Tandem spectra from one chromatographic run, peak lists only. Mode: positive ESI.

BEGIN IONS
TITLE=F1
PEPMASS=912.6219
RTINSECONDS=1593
600.2341 729
548.6091 623
499.4033 482
497.3893 552
496.3282 823
478.0954 517
474.2575 529
460.2432 611
441.3205 458
431.1752 494
395.2343 999
375.2487 999
367.2722 505
355.4268 646
311.2674 470
284.1939 540
133.0794 482
96.0844 540
END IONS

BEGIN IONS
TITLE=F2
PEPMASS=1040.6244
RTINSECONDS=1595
1040.6255 999
827.0023 29
732.4249 33
719.9832 35
622.2475 27
545.2993 34
518.3031 40
496.3294 31
477.2852 39
468.2697 27
418.1300 31
391.3275 28
329.1908 195
327.1621 40
253.1513 30
133.0770 58
105.0686 571
103.0512 29
END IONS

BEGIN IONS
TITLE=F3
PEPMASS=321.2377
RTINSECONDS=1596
321.2422 999
319.7325 48
319.1958 209
317.1278 82
306.0609 56
287.2273 85
286.2434 65
285.2325 166
269.2168 104
260.8612 37
193.1296 121
173.8569 59
117.0665 76
111.1254 104
106.0648 138
105.0731 82
95.0793 110
91.0503 104
END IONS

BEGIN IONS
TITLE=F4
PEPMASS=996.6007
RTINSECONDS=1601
996.5874 999
980.5826 98
845.5341 49
671.5075 45
661.4654 48
529.4228 45
477.2730 60
445.1391 47
368.4229 56
330.1854 134
329.1835 200
327.1834 52
253.1371 61
133.0823 206
131.0966 71
106.1027 46
105.0678 409
104.0655 45
END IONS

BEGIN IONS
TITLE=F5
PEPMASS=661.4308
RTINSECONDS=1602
661.4293 999
659.4681 58
658.4750 98
645.4218 18
643.4519 16
642.4646 34
641.4639 39
606.4206 33
605.4280 43
567.4574 16
445.3619 34
331.2129 18
147.0887 51
109.0935 24
107.0818 43
105.0664 21
103.0340 24
95.0814 33
END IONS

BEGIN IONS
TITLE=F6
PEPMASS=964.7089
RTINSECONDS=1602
964.7149 999
948.6774 693
830.5240 410
829.5202 528
824.4777 207
697.4920 231
670.3939 236
608.0582 231
460.0511 198
459.2274 212
443.1646 212
441.3782 292
425.2899 377
416.2209 264
333.0452 212
295.1689 203
292.2109 405
115.1062 198
END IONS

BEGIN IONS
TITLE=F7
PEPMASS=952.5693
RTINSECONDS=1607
937.5179 114
936.5811 119
894.5464 127
832.4888 150
818.3079 171
553.3694 150
512.3163 119
507.9359 140
499.3254 148
368.4194 132
329.1812 308
149.0946 116
136.0699 119
133.0858 184
132.0950 145
107.0716 137
106.0705 148
105.0654 999
END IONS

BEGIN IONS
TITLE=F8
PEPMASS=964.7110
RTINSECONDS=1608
964.7095 999
948.6863 262
830.9293 125
830.5206 112
682.9717 109
621.4130 122
561.3520 119
530.0469 138
455.1915 138
450.1561 112
417.1795 109
409.2974 114
334.8734 143
292.2252 130
270.0553 130
135.1209 145
117.0916 631
98.0532 130
END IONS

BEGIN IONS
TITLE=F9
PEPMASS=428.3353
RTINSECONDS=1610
411.3132 129
291.2311 82
285.1703 80
272.1516 164
271.1519 999
121.0636 149
103.0500 58
91.0504 44
END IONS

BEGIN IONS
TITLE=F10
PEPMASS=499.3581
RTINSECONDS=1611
497.3409 115
485.3508 620
441.3169 223
361.2704 63
359.2058 999
357.1540 60
335.2529 215
326.8940 51
291.2273 662
284.1992 69
273.2247 91
133.0821 121
121.0596 184
119.0821 100
117.0706 73
107.0979 61
105.0713 49
93.0695 57
END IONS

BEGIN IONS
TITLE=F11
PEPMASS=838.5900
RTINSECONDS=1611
838.5786 999
821.8420 262
779.4105 351
717.4544 256
696.3363 380
688.4293 303
608.3887 285
549.1914 262
542.1454 523
472.3701 297
455.3387 303
431.3002 285
423.3090 297
411.3085 274
291.2192 262
285.1824 351
133.0738 309
89.0694 262
END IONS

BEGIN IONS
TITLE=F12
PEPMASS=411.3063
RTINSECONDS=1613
409.3312 676
409.2050 618
397.2936 999
396.4290 467
383.1552 381
365.2675 295
315.2064 352
301.1201 374
299.2512 683
291.2233 956
271.1524 949
263.2269 323
122.0051 446
121.1029 280
109.0988 697
103.0493 697
100.0782 280
91.0465 568
END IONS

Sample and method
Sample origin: Bacteria (unidentified marine isolate)
Acquired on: micrOTOF-Q II
Study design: Marine bacteria isolates were grown in A1 liquid medium and extracted with ethyl acetate for molecular networking. Isolates are annotated with insecticidal and cytotoxic activity and origin.
Extract: ethyl acetate
Medium: A1 liquid medium
Material: bacterial culture extract
Insecticidal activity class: C
Method: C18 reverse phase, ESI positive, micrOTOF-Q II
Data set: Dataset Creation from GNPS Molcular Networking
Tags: Marine, Bacteria
